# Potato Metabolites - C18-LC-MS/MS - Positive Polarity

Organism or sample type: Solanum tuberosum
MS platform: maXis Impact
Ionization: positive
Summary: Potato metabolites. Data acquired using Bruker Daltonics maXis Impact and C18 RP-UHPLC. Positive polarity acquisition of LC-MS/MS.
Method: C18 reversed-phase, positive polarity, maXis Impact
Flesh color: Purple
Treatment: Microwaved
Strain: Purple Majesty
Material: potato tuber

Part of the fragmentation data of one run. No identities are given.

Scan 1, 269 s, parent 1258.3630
147.0439/635
148.0467/131
167.0340/341
169.0446/159
201.0604/142
275.0908/270
293.1031/999
294.1068/315
308.0894/330
315.0660/206
329.0853/128
335.0730/119
347.0738/120
459.1253/141
493.0884/351
559.0908/132
640.1461/206
802.2050/118

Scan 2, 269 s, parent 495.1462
119.0485/66
129.1013/85
147.0444/327
148.0492/112
151.0390/72
166.0582/71
167.0334/67
175.0391/65
201.1189/65
207.0648/143
221.0194/55
226.1569/58
295.1062/68
331.0819/54
332.0770/115
349.0590/61
391.0245/72
495.1482/999

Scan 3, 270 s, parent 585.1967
99.9969/202
111.0455/213
129.1039/189
139.0582/166
139.1168/168
147.0425/999
163.1512/168
167.0357/239
171.1168/184
175.1212/273
177.0567/302
185.0968/181
228.1294/202
317.0629/371
341.0755/210
409.1005/213
419.2821/184
558.0104/231

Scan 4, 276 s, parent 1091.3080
147.0420/97
293.1011/166
317.0648/999
318.0678/183
329.0669/58
347.0747/50
415.0739/51
479.1172/434
480.1244/117
641.1656/103
771.2090/277
772.2169/123
933.2662/390
934.2650/214
935.2675/43

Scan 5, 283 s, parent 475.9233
119.0480/156
120.0803/185
129.1030/170
139.0394/100
147.0440/999
148.0478/100
163.0361/58
165.0549/72
167.0343/680
168.0395/157
177.0196/62
209.0437/337
217.1344/76
293.1030/70
302.1507/69
317.0640/510
318.0710/64
335.0761/132

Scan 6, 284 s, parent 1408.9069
317.0660/999
318.0692/175
479.1182/269
480.1214/73
771.2119/327
772.2160/143
933.2661/641
934.2678/290
935.2700/106

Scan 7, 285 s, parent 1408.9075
317.0663/999
318.0692/169
479.1182/285
480.1206/90
771.2107/282
772.2151/130
933.2652/568
934.2683/278
935.2719/98

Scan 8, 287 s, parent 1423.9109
317.0660/999
318.0697/170
479.1181/326
480.1192/78
771.2128/291
772.2155/129
801.2213/86
802.2278/49
933.2650/569
934.2695/323
935.2688/83
963.2739/187
964.2790/115

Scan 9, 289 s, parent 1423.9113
147.0438/147
167.0339/109
209.0450/164
293.1027/314
317.0659/999
318.0684/193
335.0759/534
479.1183/389
480.1206/102
497.1266/89
771.2128/284
772.2110/111
801.2240/107
933.2676/477
934.2687/226
935.2750/145
963.2811/215
964.2776/103

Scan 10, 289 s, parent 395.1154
84.0812/114
96.0227/139
119.0505/221
125.0250/149
129.0984/132
139.0410/229
147.0440/664
148.0460/116
150.0353/139
165.0577/123
167.0334/999
168.0399/139
169.0656/180
177.0247/118
191.0344/162
201.1219/118
209.0434/494
233.0417/190

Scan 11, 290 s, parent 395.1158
120.0801/310
131.0555/129
136.0777/123
139.0942/172
140.0400/156
147.0427/512
163.0369/117
166.0849/146
167.0335/999
168.0390/311
170.0612/131
175.0863/127
181.0507/123
191.1200/131
209.0440/212
219.0903/123
235.1040/237
289.0890/133

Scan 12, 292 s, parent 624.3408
393.9697/41
475.9959/41
477.9882/64
540.0051/139
558.0172/59
622.0285/999

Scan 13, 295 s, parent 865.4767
84.0805/236
129.1016/422
147.0430/363
185.1639/425
228.1339/270
241.0721/270
293.1007/239
324.1242/276
326.1706/292
331.0833/688
411.1190/239
440.3280/236
467.2665/258
570.3286/251
759.9052/341
815.9431/313
863.2153/462
865.4755/999

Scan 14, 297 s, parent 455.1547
83.0504/83
111.0460/136
119.0480/137
123.0805/104
129.1019/107
136.0815/124
147.0443/999
148.0466/248
149.1363/84
157.0826/84
165.0549/83
169.0469/119
173.0577/81
221.1583/81
237.1239/96
293.1003/98
294.1096/89
453.2386/108

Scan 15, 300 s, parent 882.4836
102.0936/11
107.0897/14
147.0452/18
216.1219/13
243.1313/12
247.1348/11
257.1367/12
265.0732/11
317.0674/18
318.1064/11
378.1753/14
385.1727/12
511.7959/12
866.5206/18
879.4496/11
879.5105/17
880.4585/19
882.4813/999

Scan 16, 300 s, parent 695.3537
119.0507/97
129.1035/230
147.0444/123
147.1100/95
175.0417/85
191.0806/312
202.0912/81
207.0658/569
208.0680/86
211.1427/104
230.0755/116
230.1081/97
294.1844/81
307.1271/331
308.1327/120
317.0613/92
325.1398/999
326.1442/185

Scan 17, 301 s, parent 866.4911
866.4911/999

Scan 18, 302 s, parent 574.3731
84.0801/23
129.1012/38
130.0479/14
167.0396/14
184.1261/12
185.1637/16
200.1131/11
200.1398/15
222.1216/15
226.1170/11
228.1419/13
326.1722/13
341.1544/13
455.2337/16
491.2587/14
570.3288/19
572.3578/28
574.3730/999

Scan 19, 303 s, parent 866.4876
177.0526/5
293.1012/5
317.0623/6
343.2086/5
864.4707/5
866.4882/999

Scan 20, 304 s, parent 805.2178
111.0434/44
119.0453/46
147.0436/999
148.0461/118
167.0339/213
169.0510/49
177.0556/167
178.0573/54
185.0435/153
213.0906/63
231.1026/55
257.0826/55
275.0927/50
293.1013/759
294.1067/103
317.0660/52

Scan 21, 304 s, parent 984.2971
147.0438/659
148.0470/92
167.0335/313
169.0490/46
177.0527/44
185.0444/283
213.0901/65
215.0719/43
231.1016/55
249.0399/93
257.0804/59
275.0907/70
293.1017/999
294.1052/236
309.0952/43
411.0938/58
455.1519/51

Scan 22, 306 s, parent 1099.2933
483.0919/999
484.0959/255
485.0973/43
645.1430/262
646.1449/71
937.2380/197
938.2393/99
1099.2926/267

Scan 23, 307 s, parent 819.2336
129.1014/121
132.0724/111
147.0431/739
148.0504/142
161.0589/100
186.1226/101
199.1168/137
200.1355/113
213.0924/101
249.0366/999
250.0423/175
293.1033/284
307.0997/100
317.0666/410
323.1146/113
411.0892/211
459.1933/104
460.1778/116

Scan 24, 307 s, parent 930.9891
317.0657/999
318.0684/143
479.1180/175
616.3276/49
771.2108/156
930.9867/132

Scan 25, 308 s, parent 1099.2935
359.1568/70
483.0919/999
484.0950/253
485.0978/63
645.1436/214
646.1461/95
937.2368/235
938.2433/85
1099.2933/216

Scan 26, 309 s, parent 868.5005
866.4806/25
868.5020/999

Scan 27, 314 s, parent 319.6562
100.0728/44
105.0342/42
119.0675/62
123.0439/999
124.0470/51
137.0582/60
165.0539/168
221.1314/104
222.1120/479
223.1145/76
236.1257/63
293.1875/52

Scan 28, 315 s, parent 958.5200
197.0895/114
215.0995/158
256.1295/72
268.1292/206
286.1398/200
287.1410/71
317.0634/103
369.1751/157
387.1866/134
452.2117/281
470.2226/276
471.2280/110
488.2357/74
488.2722/71
583.3094/138
584.3122/80
670.3419/71
958.5200/999

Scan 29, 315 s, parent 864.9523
185.1644/692
199.1075/380
213.1596/999
227.1023/734
326.1706/390
326.2429/355
340.1885/181
385.2540/326
556.3141/310
701.8298/922
702.3334/664
702.8395/248
758.3746/344
758.8791/280
759.3716/161
799.4000/179
862.4709/196
864.9456/268

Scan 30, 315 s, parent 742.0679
129.1015/236
157.0974/165
163.0377/151
171.1128/134
183.1468/168
185.0892/155
185.1681/168
216.0963/131
299.1338/131
416.2297/127
425.2328/151
472.2887/999
473.2830/284
474.2899/133
571.2800/139
622.0192/161
740.4521/238
742.0582/285

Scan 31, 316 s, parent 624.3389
477.9883/60
540.0058/152
558.0135/72
622.0276/999

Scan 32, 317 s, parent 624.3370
393.9701/46
477.9876/69
540.0047/172
558.0148/52
622.0279/999

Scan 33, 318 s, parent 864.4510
93.0433/359
129.1041/949
130.0636/363
147.0424/999
159.1039/327
163.1122/536
177.0648/345
185.1626/554
201.1233/363
213.1625/504
222.1762/759
227.1039/522
233.1127/500
251.1217/372
283.0752/327
317.0658/427
377.1638/613
430.1975/327

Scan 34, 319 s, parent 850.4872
147.0437/7
167.0331/6
294.1153/6
354.1765/6
461.1477/5
563.2124/8
850.4869/999

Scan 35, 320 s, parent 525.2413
119.0477/79
136.0737/999
137.0777/72
146.0582/130
175.1191/68
177.0531/63
181.0953/321
188.0692/114
209.0902/173
273.1212/197
274.1215/67
303.1410/69
318.1415/69
344.1668/102
361.1954/91
398.3353/135
414.3312/81
492.2507/129

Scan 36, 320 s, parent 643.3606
86.0954/194
129.1007/999
130.0483/155
147.0740/241
157.1311/407
183.1475/165
185.1269/684
186.1304/140
195.1120/149
201.1196/228
222.1232/179
229.1151/144
276.1659/168
298.2101/313
326.1684/177
491.2559/150
502.2916/190
590.3229/159

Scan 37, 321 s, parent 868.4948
147.0426/27
866.4779/553
868.4944/999

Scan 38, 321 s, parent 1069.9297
110.0697/919
120.0814/384
159.0896/554
233.1295/445
240.0957/333
293.1006/680
377.1538/619
399.3214/377
420.1968/471
448.1880/329
563.2122/999
564.2182/355
1019.1528/416
1026.4194/373
1026.6588/568
1050.4722/337
1065.4200/373
1069.9181/782

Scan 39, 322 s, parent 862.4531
120.0789/7
147.0452/6
163.0535/7
862.4528/999

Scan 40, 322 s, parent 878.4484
86.1149/112
116.0664/83
129.1021/116
133.0577/83
137.0599/75
147.0440/243
147.0739/112
152.1103/75
155.0822/85
157.1342/108
163.0567/77
182.1448/75
293.1035/245
562.3120/110
838.3503/85
841.3409/81
876.4185/143
878.4437/999

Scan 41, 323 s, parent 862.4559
862.4557/999

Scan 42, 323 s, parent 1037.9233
110.0708/126
120.0791/137
129.0533/128
159.0902/186
176.0818/148
204.0801/112
221.1025/494
222.1037/110
249.0970/999
250.0990/112
320.1342/478
435.1622/671
436.1664/133
871.4933/150
994.1284/102
1018.9186/107
1033.4075/129
1037.9215/421

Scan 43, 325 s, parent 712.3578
128.1035/47
129.1012/84
173.1295/134
183.1126/95
201.1228/118
214.1176/43
230.0772/75
240.1320/42
244.1319/47
263.1385/999
264.1425/170
282.1813/84
355.1616/63
359.1226/49
426.2346/45
510.7458/81
529.2515/61
658.3020/41

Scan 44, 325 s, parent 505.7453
120.0820/202
129.1015/335
139.0486/151
147.0432/161
167.0316/168
177.0532/166
199.1058/199
200.1373/172
217.0793/182
226.1185/259
235.1071/187
240.1344/197
244.1317/308
245.0866/159
263.1403/999
341.0677/185
355.1577/138
488.2015/155

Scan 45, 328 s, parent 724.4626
129.1003/5
145.0504/5
169.1339/6
185.0964/5
622.0247/8
722.4460/14
724.4601/999

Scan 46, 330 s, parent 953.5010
167.0336/144
177.0540/158
213.0882/117
230.1142/999
231.1126/167
303.0489/177
323.1131/225
344.1581/106
570.2712/100
579.2889/137
579.7866/127
627.3161/182
635.8341/119
664.3459/136
692.3699/214
738.3780/104
765.9036/108
796.4103/121

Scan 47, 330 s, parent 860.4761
120.0794/44
147.0449/50
159.0943/45
163.0402/37
177.0516/90
187.0895/37
243.1355/41
293.1117/49
426.1983/38
437.3125/39
461.1921/40
497.2419/36
503.2204/41
503.3203/52
518.2302/43
527.1465/36
755.7880/37
860.4761/999

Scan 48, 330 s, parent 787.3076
85.0267/188
129.1003/252
177.0546/228
201.0529/594
244.0684/147
297.1136/236
301.2099/144
323.0888/226
364.1169/343
460.1762/695
461.1822/419
462.1800/165
488.1669/450
489.1790/188
622.2236/459
623.2293/179
650.2229/999
651.2215/460

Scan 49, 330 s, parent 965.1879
111.0517/188
129.1044/183
147.0441/440
169.1368/264
177.0572/178
226.1541/493
293.1017/599
294.1071/239
299.0586/183
299.1411/178
317.0667/591
318.0683/176
385.1927/181
473.1064/310
801.2223/217
863.8477/173
959.1894/171
965.1887/999

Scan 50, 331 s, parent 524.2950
85.0273/87
120.0783/50
127.0374/56
129.0537/109
136.0765/70
145.0488/58
147.0622/65
240.0961/41
398.3407/999
399.3458/315
400.3520/69
445.7473/45
446.2407/54

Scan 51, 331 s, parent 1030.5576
120.0812/29
136.0756/40
145.0499/35
157.0976/27
204.0845/27
225.0882/41
294.1106/43
317.1638/27
323.1172/48
397.3249/27
444.2087/27
583.2495/31
762.9003/34
850.7779/31
866.4037/28
1028.4839/28
1028.9944/32
1030.5569/999

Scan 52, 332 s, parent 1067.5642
169.0994/209
230.1131/791
261.1209/155
344.1640/221
362.1746/233
383.3391/175
415.3206/238
433.2037/165
475.2629/180
518.2971/190
546.2911/286
588.3367/200
659.3736/298
806.4397/337
807.4492/264
952.5154/163
953.5273/159
1067.5675/999

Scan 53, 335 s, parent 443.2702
398.3423/999
399.3454/280
400.3480/40

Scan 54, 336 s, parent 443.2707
398.3423/999
399.3458/281
400.3465/47

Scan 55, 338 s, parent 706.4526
706.4522/999

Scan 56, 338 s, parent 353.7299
89.0369/348
98.0945/469
123.1116/374
124.9852/365
145.0304/426
145.0587/495
147.0653/686
147.1159/339
159.1256/339
163.0393/999
164.0415/460
170.1431/408
227.1781/704
231.1997/321
253.0531/356
289.0388/374
338.2802/330
339.2867/669

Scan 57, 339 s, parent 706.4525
706.3609/5
706.4518/999

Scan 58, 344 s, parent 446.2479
98.0960/90
159.0913/49
226.1200/52
398.3409/999
399.3454/640
400.3494/128
446.2484/201

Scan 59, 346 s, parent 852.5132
852.5132/999

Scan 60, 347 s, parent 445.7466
85.0283/58
129.0540/91
398.3416/999
399.3453/373
400.3519/62
445.7461/202

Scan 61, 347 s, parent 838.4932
132.1033/274
136.0769/198
169.0997/194
173.1285/290
219.1338/999
233.1622/194
281.1247/405
299.1349/320
344.1581/203
362.1711/196
380.1941/239
415.1879/215
433.2069/401
546.2933/280
659.3763/357
660.3770/208
806.4390/235
838.4941/656

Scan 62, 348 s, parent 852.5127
850.4904/6
852.5125/999

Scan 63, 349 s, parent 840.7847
86.0981/194
129.1029/165
132.1010/190
141.1004/180
169.0974/161
173.1293/241
201.1223/162
212.1030/257
219.1352/999
281.1241/245
299.1361/218
362.1766/165
475.2491/166
616.3292/316
659.3745/253
806.4465/330
807.4441/154
838.4921/306

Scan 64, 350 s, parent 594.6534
120.0799/470
129.1021/665
159.0898/154
201.1212/162
217.1338/412
218.1477/427
219.1485/208
235.1118/208
245.1280/999
246.1315/190
247.1429/303
329.1422/208
344.1947/763
345.1963/165
359.1231/171
463.2657/240
488.1957/151
491.2680/197

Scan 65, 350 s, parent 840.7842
132.1021/297
136.0749/168
141.1056/150
147.0434/174
147.0586/150
169.1009/215
173.1304/295
219.1359/304
245.1291/152
301.2138/273
325.1188/211
344.1568/197
363.1655/193
614.3375/154
616.3377/261
622.0208/160
837.4511/152
838.4889/999

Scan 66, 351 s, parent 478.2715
86.0969/83
98.0984/71
105.0165/53
110.0708/72
111.0440/136
118.9856/45
120.0825/49
129.0533/108
150.1311/48
201.0075/60
209.0915/54
215.0552/164
219.0234/51
398.3419/999
399.3442/291
400.3467/70
428.7439/52
458.7534/54

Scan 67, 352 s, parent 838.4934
84.0793/6
132.1014/8
135.0834/7
156.0899/6
166.0926/8
198.1322/9
199.1804/9
261.0315/7
329.1807/6
373.2642/9
432.2549/6
433.2635/9
443.1995/7
447.2019/6
511.2518/7
575.3629/7
626.3698/8
838.4925/999

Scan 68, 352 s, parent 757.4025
110.0698/422
129.1014/551
136.0760/305
145.0468/228
215.1389/287
286.1415/226
310.1103/265
359.1919/221
420.2300/232
423.1902/285
577.6362/281
648.3276/458
648.6625/593
648.9995/318
654.8538/338
719.7021/301
720.0381/254
757.4001/999

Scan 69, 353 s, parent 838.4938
129.0522/43
139.0879/36
151.0877/36
151.1268/54
175.1107/40
183.1641/49
297.1819/38
325.1205/44
386.1270/47
412.2437/42
420.2067/51
502.7453/42
649.3332/39
667.0416/36
702.3085/38
724.2397/38
801.7668/37
838.4922/999

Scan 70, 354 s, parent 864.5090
86.0987/81
136.0748/97
150.0580/134
173.1228/68
177.0578/74
207.2211/65
215.1416/83
297.1749/74
358.2418/178
389.2323/75
594.7150/97
761.8079/74
778.4055/65
778.7994/67
785.4333/68
835.4265/73
854.5189/66
864.5075/999

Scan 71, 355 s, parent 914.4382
136.0744/364
159.0907/298
187.1521/412
195.1474/396
223.1448/319
266.1924/250
268.1644/728
276.1324/292
281.1329/308
294.1808/542
303.2359/252
339.1974/327
455.2279/486
480.2534/462
498.2650/298
526.2621/999
527.2690/345
914.4451/258

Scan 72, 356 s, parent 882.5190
84.0428/20
86.0987/20
125.1012/22
129.1005/39
145.0489/26
147.0674/23
185.0917/20
185.1663/18
197.1259/19
230.1111/34
244.0965/28
651.3589/19
729.1334/19
866.4565/20
876.6941/18
880.2654/24
880.4942/49
882.5212/999

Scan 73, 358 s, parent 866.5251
104.0517/6
129.1060/10
136.0748/6
141.0678/6
147.0729/8
187.1379/7
262.1539/8
445.2362/9
582.3568/6
659.5803/6
805.1090/9
825.4965/6
836.5074/6
843.4399/7
848.5640/7
857.5015/6
864.5038/14
866.5237/999

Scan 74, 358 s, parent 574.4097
93.0492/141
100.9896/150
110.0712/113
129.1109/137
139.0873/137
158.9974/176
160.1000/141
169.0681/113
175.1236/115
187.1467/113
202.1038/117
231.0943/176
253.1964/230
263.1012/122
322.0694/137
370.2668/117
415.3279/113
574.4132/999
